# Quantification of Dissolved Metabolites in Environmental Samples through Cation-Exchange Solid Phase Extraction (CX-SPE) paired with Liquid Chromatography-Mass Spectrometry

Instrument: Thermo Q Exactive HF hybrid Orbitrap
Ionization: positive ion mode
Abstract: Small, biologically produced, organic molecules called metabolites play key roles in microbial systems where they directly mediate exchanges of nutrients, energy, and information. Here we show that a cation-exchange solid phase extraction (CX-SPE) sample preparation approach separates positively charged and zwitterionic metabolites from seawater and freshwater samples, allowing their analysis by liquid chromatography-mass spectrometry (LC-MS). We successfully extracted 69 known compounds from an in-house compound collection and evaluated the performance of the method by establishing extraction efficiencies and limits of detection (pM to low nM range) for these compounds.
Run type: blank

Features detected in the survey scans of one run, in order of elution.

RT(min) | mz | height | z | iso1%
7.53 | 107.050 | 3.4e4 | - | -
7.53 | 180.832 | 2.9e4 | - | -
7.53 | 422.202 | 2.8e4 | - | -
7.54 | 656.254 | 1.4e5 | - | -
7.54 | 166.975 | 8.0e4 | - | -
7.54 | 190.050 | 7.9e4 | - | -
7.54 | 396.395 | 7.3e4 | - | -
7.54 | 136.022 | 7.2e4 | - | -
7.54 | 240.068 | 6.6e4 | - | -
7.54 | 564.259 | 3.9e4 | - | -
7.54 | 331.202 | 3.5e4 | - | -
7.54 | 163.076 | 3.1e4 | - | -
7.54 | 462.143 | 2.9e4 | - | -
7.54 | 193.002 | 2.7e4 | - | -
7.54 | 430.021 | 2.4e4 | - | -
7.54 | 250.107 | 2.3e4 | - | -
7.54 | 136.019 | 2.2e4 | - | -
7.54 | 154.086 | 2.1e4 | - | -
7.54 | 366.211 | 1.8e4 | - | -
7.56 | 130.050 | 7.6e4 | - | -
7.56 | 181.190 | 3.4e4 | - | -
7.56 | 379.172 | 3.3e4 | - | -
7.56 | 382.201 | 2.9e4 | - | -
7.56 | 456.156 | 2.8e4 | - | -
7.56 | 179.064 | 2.2e4 | - | -
7.57 | 503.124 | 1.3e5 | - | -
7.57 | 489.045 | 7.5e4 | - | -
7.57 | 180.160 | 4.0e4 | - | -
7.57 | 438.180 | 3.9e4 | - | -
7.57 | 124.040 | 3.6e4 | - | -
7.57 | 532.440 | 3.2e4 | - | -
7.57 | 659.288 | 3.0e4 | - | -
7.57 | 448.165 | 3.0e4 | - | -
7.57 | 466.991 | 2.9e4 | - | -
7.57 | 394.189 | 2.8e4 | - | -
7.57 | 102.055 | 2.7e4 | - | -
7.57 | 352.047 | 2.3e4 | - | -
7.59 | 578.275 | 1.4e5 | - | -
7.59 | 104.969 | 5.3e4 | - | -
7.59 | 136.994 | 4.9e4 | - | -
7.59 | 658.251 | 3.7e4 | - | -
7.59 | 174.113 | 3.2e4 | - | -
7.59 | 580.688 | 3.0e4 | - | -
7.59 | 407.050 | 2.4e4 | - | -
7.59 | 109.102 | 2.3e4 | - | -
7.60 | 115.948 | 1.3e5 | - | -
7.60 | 150.965 | 5.5e4 | - | -
7.60 | 227.244 | 4.0e4 | - | -
7.60 | 150.113 | 2.6e4 | - | -
7.62 | 100.937 | 1.2e5 | - | -
7.62 | 140.034 | 9.7e4 | - | -
7.62 | 193.095 | 8.7e4 | - | -
7.62 | 232.062 | 5.7e4 | - | -
7.62 | 249.124 | 4.5e4 | - | -
7.62 | 135.011 | 4.2e4 | - | -
7.62 | 90.917 | 4.2e4 | - | -
7.62 | 163.001 | 3.9e4 | - | -
7.62 | 521.217 | 3.7e4 | - | -
7.62 | 220.133 | 2.7e4 | - | -
7.62 | 144.928 | 2.6e4 | - | -
7.62 | 285.182 | 2.5e4 | - | -
7.62 | 410.183 | 2.4e4 | - | -
7.62 | 412.993 | 2.4e4 | - | -
7.62 | 141.963 | 2.1e4 | - | -
7.62 | 345.181 | 2.0e4 | - | -
7.63 | 165.988 | 1.4e5 | - | -
7.63 | 180.379 | 8.2e4 | - | -
7.63 | 550.710 | 7.5e4 | - | -
7.63 | 181.647 | 7.4e4 | - | -
7.63 | 475.144 | 5.5e4 | - | -
7.63 | 211.294 | 4.1e4 | - | -
7.63 | 109.040 | 3.8e4 | - | -
7.63 | 302.305 | 3.2e4 | - | -
7.63 | 186.222 | 2.9e4 | - | -
7.63 | 427.155 | 2.8e4 | - | -
7.63 | 226.108 | 2.7e4 | - | -
7.63 | 184.170 | 2.6e4 | - | -
7.63 | 298.177 | 2.6e4 | - | -
7.63 | 170.118 | 2.5e4 | - | -
7.63 | 245.113 | 2.3e4 | - | -
7.63 | 100.040 | 1.8e4 | - | -
7.65 | 615.262 | 9.5e4 | - | -
7.65 | 256.059 | 6.9e4 | - | -
7.65 | 579.278 | 4.3e4 | - | -
7.65 | 131.163 | 3.1e4 | - | -
7.65 | 84.045 | 2.9e4 | - | -
7.65 | 114.055 | 2.7e4 | - | -
7.65 | 536.166 | 1.9e4 | - | -
7.66 | 105.045 | 1.1e5 | - | -
7.66 | 73.066 | 1.8e4 | - | -
7.68 | 133.064 | 4.0e4 | - | -
7.68 | 139.098 | 2.1e4 | - | -
7.69 | 431.287 | 3.8e4 | - | -
7.69 | 189.020 | 3.0e4 | - | -
7.69 | 126.055 | 2.3e4 | - | -
7.69 | 108.081 | 1.8e4 | - | -
7.71 | 396.169 | 5.8e4 | - | -
7.71 | 275.278 | 3.0e4 | - | -
7.71 | 250.942 | 2.9e4 | - | -
7.71 | 226.211 | 2.6e4 | - | -
7.71 | 123.081 | 2.5e4 | - | -
7.71 | 138.055 | 2.1e4 | - | -
7.71 | 244.134 | 2.0e4 | - | -
7.73 | 119.090 | 7.7e4 | - | -
7.73 | 613.246 | 6.2e4 | 1 | 40
7.73 | 95.086 | 3.5e4 | - | -
7.73 | 158.081 | 3.4e4 | - | -
7.73 | 143.154 | 3.4e4 | - | -
7.73 | 373.233 | 3.0e4 | - | -
7.73 | 722.510 | 2.9e4 | - | -
7.73 | 113.060 | 2.9e4 | - | -
7.73 | 572.135 | 2.7e4 | - | -
7.73 | 216.095 | 2.4e4 | - | -
7.73 | 313.996 | 2.0e4 | - | -
7.74 | 227.139 | 2.8e4 | - | -
7.74 | 112.062 | 2.1e4 | - | -
7.74 | 170.100 | 2.0e4 | - | -
7.76 | 291.112 | 1.1e5 | - | -
7.76 | 218.970 | 7.0e4 | - | -
7.76 | 294.952 | 2.6e4 | - | -
7.76 | 158.118 | 2.5e4 | - | -
7.76 | 198.149 | 2.5e4 | - | -
7.76 | 179.118 | 2.4e4 | - | -
7.76 | 198.186 | 2.0e4 | - | -
7.76 | 140.071 | 1.9e4 | - | -
7.77 | 430.058 | 7.9e4 | - | -
7.77 | 178.987 | 2.2e4 | - | -
7.77 | 146.118 | 1.8e4 | - | -
7.77 | 262.144 | 1.7e4 | - | -
7.79 | 176.139 | 6.4e4 | - | -
7.79 | 641.147 | 6.3e4 | 1 | 26
7.79 | 340.619 | 3.1e4 | - | -
7.79 | 222.113 | 2.0e4 | - | -
7.79 | 398.125 | 1.9e4 | - | -
7.79 | 93.034 | 1.9e4 | - | -
7.81 | 543.156 | 4.8e4 | - | -
7.81 | 210.113 | 3.5e4 | - | -
7.81 | 394.234 | 2.3e4 | - | -
7.81 | 269.035 | 2.2e4 | - | -
7.82 | 551.709 | 3.0e4 | - | -
7.82 | 680.481 | 1.9e4 | - | -
7.84 | 136.087 | 1.4e5 | - | -
7.84 | 113.108 | 1.3e5 | - | -
7.84 | 154.098 | 1.2e5 | - | -
7.84 | 102.067 | 1.2e5 | - | -
7.84 | 127.087 | 1.2e5 | - | -
7.84 | 115.087 | 1.1e5 | - | -
7.84 | 151.098 | 1.1e5 | - | -
7.84 | 142.098 | 9.3e4 | - | -
7.84 | 150.103 | 9.2e4 | - | -
7.84 | 163.098 | 8.4e4 | - | -
7.84 | 99.092 | 7.5e4 | - | -
7.84 | 168.113 | 7.5e4 | - | -
7.84 | 148.087 | 7.2e4 | - | -
7.84 | 164.093 | 6.5e4 | - | -
7.84 | 145.097 | 6.2e4 | - | -
7.84 | 202.109 | 6.1e4 | - | -
7.84 | 175.098 | 5.9e4 | - | -
7.84 | 181.109 | 5.8e4 | - | -
7.84 | 143.118 | 4.5e4 | - | -
7.84 | 117.103 | 4.5e4 | - | -
7.84 | 207.124 | 4.1e4 | - | -
7.84 | 141.102 | 3.7e4 | - | -
7.84 | 181.097 | 3.6e4 | - | -
7.84 | 169.097 | 3.5e4 | - | -
7.84 | 153.077 | 3.5e4 | - | -
7.84 | 204.125 | 3.3e4 | - | -
7.84 | 180.113 | 3.3e4 | - | -
7.84 | 113.084 | 2.7e4 | - | -
7.84 | 245.150 | 2.5e4 | - | -
7.84 | 153.102 | 2.4e4 | - | -
7.84 | 243.134 | 2.3e4 | - | -
7.84 | 191.129 | 1.9e4 | - | -
7.84 | 120.081 | 1.9e4 | - | -
7.85 | 129.102 | 1.2e5 | - | -
7.85 | 103.087 | 8.2e4 | - | -
7.85 | 149.082 | 7.2e4 | - | -
7.85 | 117.066 | 6.3e4 | - | -
7.85 | 184.108 | 4.3e4 | - | -
7.85 | 170.129 | 2.7e4 | - | -
7.85 | 176.093 | 2.7e4 | - | -
7.85 | 85.040 | 2.5e4 | - | -
7.85 | 153.066 | 2.5e4 | - | -
7.85 | 244.118 | 2.4e4 | - | -
7.85 | 155.082 | 2.3e4 | - | -
7.85 | 163.087 | 2.1e4 | - | -
7.85 | 227.238 | 2.1e4 | - | -
7.85 | 120.056 | 2.0e4 | - | -
7.85 | 167.118 | 1.9e4 | - | -
7.85 | 104.107 | 1.7e4 | - | -
7.85 | 89.060 | 1.6e4 | - | -
7.87 | 326.160 | 2.1e4 | - | -
7.87 | 235.108 | 2.0e4 | - | -
7.88 | 466.991 | 2.9e4 | - | -
7.88 | 187.144 | 2.4e4 | - | -
7.88 | 456.156 | 2.2e4 | - | -
7.88 | 185.129 | 2.1e4 | - | -
7.88 | 403.234 | 1.9e4 | - | -
7.88 | 167.082 | 1.9e4 | - | -
7.90 | 133.072 | 7.7e4 | - | -
7.90 | 127.062 | 1.8e4 | - | -
7.91 | 208.133 | 2.6e4 | - | -
7.91 | 150.092 | 2.0e4 | - | -
7.91 | 126.055 | 2.0e4 | - | -
7.91 | 158.097 | 1.8e4 | - | -
7.91 | 272.152 | 1.8e4 | - | -
7.93 | 126.078 | 3.7e4 | - | -
7.93 | 551.211 | 3.6e4 | - | -
7.93 | 474.646 | 3.0e4 | - | -
7.93 | 82.946 | 1.8e4 | - | -
7.95 | 580.687 | 3.2e4 | - | -
7.95 | 302.306 | 2.5e4 | - | -
7.95 | 182.081 | 2.2e4 | - | -
7.95 | 407.051 | 2.1e4 | - | -
7.95 | 410.374 | 1.9e4 | - | -
7.95 | 162.076 | 1.6e4 | - | -
7.96 | 237.076 | 2.9e4 | - | -
7.96 | 168.066 | 1.7e4 | - | -
7.98 | 166.108 | 5.8e4 | - | -
7.98 | 369.102 | 2.5e4 | - | -
7.98 | 170.081 | 2.2e4 | - | -
7.98 | 212.322 | 1.9e4 | - | -
7.98 | 394.190 | 1.6e4 | - | -
7.99 | 445.667 | 8.4e4 | - | -
7.99 | 312.144 | 1.9e4 | - | -
7.99 | 93.035 | 1.9e4 | - | -
7.99 | 422.203 | 1.9e4 | - | -
7.99 | 89.108 | 1.9e4 | - | -
7.99 | 316.189 | 1.9e4 | - | -
8.01 | 105.045 | 8.7e4 | - | -
8.01 | 226.108 | 2.1e4 | - | -
8.01 | 189.074 | 2.0e4 | - | -
8.04 | 504.124 | 4.1e4 | - | -
8.04 | 141.034 | 3.2e4 | - | -
8.04 | 313.144 | 2.7e4 | - | -
8.04 | 244.134 | 2.6e4 | - | -
8.04 | 113.046 | 2.4e4 | - | -
8.04 | 331.202 | 2.2e4 | - | -
8.04 | 314.018 | 2.1e4 | - | -
8.04 | 163.087 | 2.1e4 | - | -
8.04 | 250.107 | 1.9e4 | - | -
8.04 | 369.599 | 1.8e4 | - | -
8.06 | 391.190 | 3.3e4 | - | -
8.06 | 121.029 | 2.6e4 | - | -
8.06 | 140.959 | 2.3e4 | - | -
8.06 | 150.113 | 2.1e4 | - | -
8.06 | 393.291 | 1.7e4 | - | -
8.06 | 188.129 | 1.6e4 | - | -
8.06 | 86.097 | 1.6e4 | - | -
8.07 | 318.170 | 2.7e4 | - | -
8.07 | 315.301 | 2.4e4 | - | -
8.07 | 98.985 | 2.3e4 | - | -
8.09 | 232.137 | 1.9e4 | - | -
8.09 | 430.022 | 1.8e4 | - | -
8.10 | 492.238 | 1.9e4 | - | -
8.10 | 110.080 | 1.8e4 | - | -
8.10 | 469.705 | 1.7e4 | - | -
8.12 | 115.087 | 1.4e5 | - | -
8.12 | 102.067 | 1.3e5 | - | -
8.12 | 99.092 | 1.2e5 | - | -
8.12 | 127.087 | 1.2e5 | - | -
8.12 | 151.098 | 1.2e5 | - | -
8.12 | 163.098 | 1.2e5 | - | -
8.12 | 103.087 | 1.2e5 | - | -
8.12 | 168.113 | 1.1e5 | - | -
8.12 | 138.103 | 1.1e5 | - | -
8.12 | 150.103 | 1.0e5 | - | -
8.12 | 139.098 | 8.9e4 | - | -
8.12 | 149.082 | 8.6e4 | - | -
8.12 | 142.098 | 8.5e4 | - | -
8.12 | 105.045 | 8.3e4 | - | -
8.12 | 181.109 | 8.2e4 | - | -
8.12 | 167.093 | 6.6e4 | - | -
8.12 | 117.103 | 6.3e4 | - | -
8.12 | 170.093 | 6.1e4 | - | -
8.12 | 175.098 | 6.1e4 | - | -
8.12 | 184.108 | 5.2e4 | - | -
8.12 | 141.102 | 5.1e4 | - | -
8.12 | 176.092 | 3.2e4 | - | -
8.12 | 137.107 | 3.0e4 | - | -
8.12 | 108.056 | 3.0e4 | - | -
8.12 | 78.956 | 2.8e4 | - | -
8.12 | 155.082 | 2.1e4 | - | -
8.12 | 233.113 | 2.1e4 | - | -
8.12 | 245.150 | 2.0e4 | - | -
8.12 | 173.092 | 1.9e4 | - | -
8.12 | 167.082 | 1.8e4 | - | -
8.13 | 96.056 | 8.3e4 | - | -
8.13 | 120.081 | 3.9e4 | - | -
8.13 | 126.078 | 3.8e4 | - | -
8.13 | 121.076 | 2.5e4 | - | -
8.13 | 429.199 | 2.1e4 | - | -
8.13 | 167.118 | 2.1e4 | - | -
8.13 | 108.045 | 2.0e4 | - | -
8.13 | 561.083 | 1.9e4 | - | -
8.13 | 150.128 | 1.9e4 | - | -
8.13 | 178.987 | 1.9e4 | - | -
8.13 | 184.170 | 1.8e4 | - | -
8.13 | 485.135 | 1.6e4 | - | -
8.15 | 474.145 | 7.8e4 | - | -
8.15 | 112.062 | 7.4e4 | - | -
8.15 | 136.022 | 7.1e4 | - | -
8.15 | 120.056 | 5.0e4 | - | -
8.15 | 456.156 | 2.7e4 | - | -
8.15 | 170.118 | 2.4e4 | - | -
8.15 | 226.054 | 2.3e4 | - | -
8.15 | 136.076 | 2.1e4 | - | -
8.15 | 127.062 | 2.0e4 | - | -
8.15 | 398.126 | 1.6e4 | - | -
8.17 | 98.097 | 2.6e4 | - | -
8.17 | 114.055 | 1.9e4 | - | -
8.17 | 135.067 | 1.8e4 | - | -
8.17 | 67.030 | 1.6e4 | - | -
8.18 | 251.223 | 2.4e4 | - | -
8.18 | 278.903 | 2.1e4 | - | -
8.18 | 349.994 | 1.7e4 | - | -
8.20 | 166.087 | 2.1e4 | - | -
8.20 | 403.235 | 2.1e4 | - | -
8.20 | 108.081 | 1.9e4 | - | -
8.21 | 215.088 | 2.3e4 | - | -
8.21 | 244.118 | 2.2e4 | - | -
8.21 | 427.155 | 2.1e4 | - | -
8.21 | 82.946 | 2.1e4 | - | -
8.21 | 158.097 | 2.1e4 | - | -
8.21 | 156.102 | 2.0e4 | - | -
8.21 | 580.190 | 2.0e4 | - | -
8.21 | 463.136 | 2.0e4 | - | -
8.21 | 198.185 | 1.9e4 | - | -
8.21 | 218.936 | 1.6e4 | - | -
8.23 | 178.108 | 1.2e5 | - | -
8.23 | 160.108 | 3.4e4 | - | -
8.23 | 173.071 | 2.3e4 | - | -
8.23 | 227.233 | 2.2e4 | - | -
8.23 | 140.071 | 2.2e4 | - | -
8.23 | 436.198 | 2.1e4 | - | -
8.23 | 315.301 | 1.9e4 | - | -
8.23 | 134.097 | 1.8e4 | - | -
8.23 | 659.288 | 1.8e4 | - | -
8.24 | 121.040 | 3.0e4 | - | -
8.24 | 109.102 | 2.2e4 | - | -
8.24 | 86.097 | 1.9e4 | - | -
8.26 | 250.941 | 2.1e4 | - | -
8.27 | 471.355 | 1.0e5 | 1 | 30
8.27 | 136.022 | 7.3e4 | - | -
8.27 | 162.113 | 6.9e4 | - | -
8.27 | 335.159 | 2.4e4 | - | -
8.27 | 217.107 | 2.1e4 | - | -
8.27 | 169.097 | 2.0e4 | - | -
8.27 | 266.173 | 1.9e4 | - | -
8.29 | 154.050 | 3.0e4 | - | -
8.29 | 245.096 | 1.8e4 | - | -
8.31 | 336.147 | 2.3e4 | - | -
8.31 | 157.061 | 2.0e4 | - | -
8.32 | 317.171 | 3.0e4 | - | -
8.32 | 92.071 | 2.4e4 | - | -
8.32 | 93.035 | 2.4e4 | - | -
8.32 | 401.248 | 2.4e4 | - | -
8.32 | 124.040 | 2.4e4 | - | -
8.32 | 614.249 | 2.2e4 | - | -
8.32 | 148.112 | 2.1e4 | - | -
8.32 | 175.098 | 1.8e4 | - | -
8.34 | 105.045 | 8.9e4 | - | -
8.34 | 179.118 | 2.1e4 | - | -
8.34 | 382.201 | 2.1e4 | - | -
8.34 | 232.137 | 1.9e4 | - | -
8.34 | 188.165 | 1.7e4 | - | -
8.34 | 110.080 | 1.7e4 | - | -
8.35 | 252.138 | 4.2e4 | - | -
8.35 | 616.264 | 3.0e4 | - | -
8.35 | 601.663 | 2.9e4 | - | -
8.35 | 261.121 | 2.7e4 | - | -
8.35 | 602.662 | 2.6e4 | - | -
8.35 | 492.237 | 2.1e4 | - | -
8.35 | 89.108 | 2.0e4 | - | -
8.35 | 403.234 | 1.8e4 | - | -
8.35 | 219.047 | 1.6e4 | - | -
8.37 | 124.898 | 5.3e4 | - | -
8.37 | 126.896 | 5.0e4 | - | -
8.37 | 126.086 | 1.7e4 | - | -
8.38 | 547.074 | 7.2e4 | 1 | 44
8.38 | 385.197 | 4.8e4 | - | -
8.38 | 722.510 | 3.5e4 | - | -
8.38 | 179.064 | 2.3e4 | - | -
8.38 | 118.117 | 2.1e4 | - | -
8.38 | 217.089 | 2.1e4 | - | -
8.38 | 758.161 | 1.6e4 | - | -
8.38 | 178.987 | 1.6e4 | - | -
8.40 | 337.983 | 7.9e4 | - | -
8.40 | 760.159 | 2.6e4 | - | -
8.40 | 257.165 | 2.2e4 | - | -
8.40 | 235.913 | 1.8e4 | - | -
8.40 | 170.097 | 1.8e4 | - | -
8.40 | 184.170 | 1.8e4 | - | -
8.40 | 372.961 | 1.6e4 | - | -
8.41 | 405.200 | 1.4e5 | - | -
8.41 | 138.055 | 1.1e5 | - | -
8.41 | 335.986 | 7.8e4 | - | -
8.41 | 144.102 | 4.8e4 | - | -
8.41 | 496.120 | 4.1e4 | - | -
8.41 | 229.199 | 2.6e4 | - | -
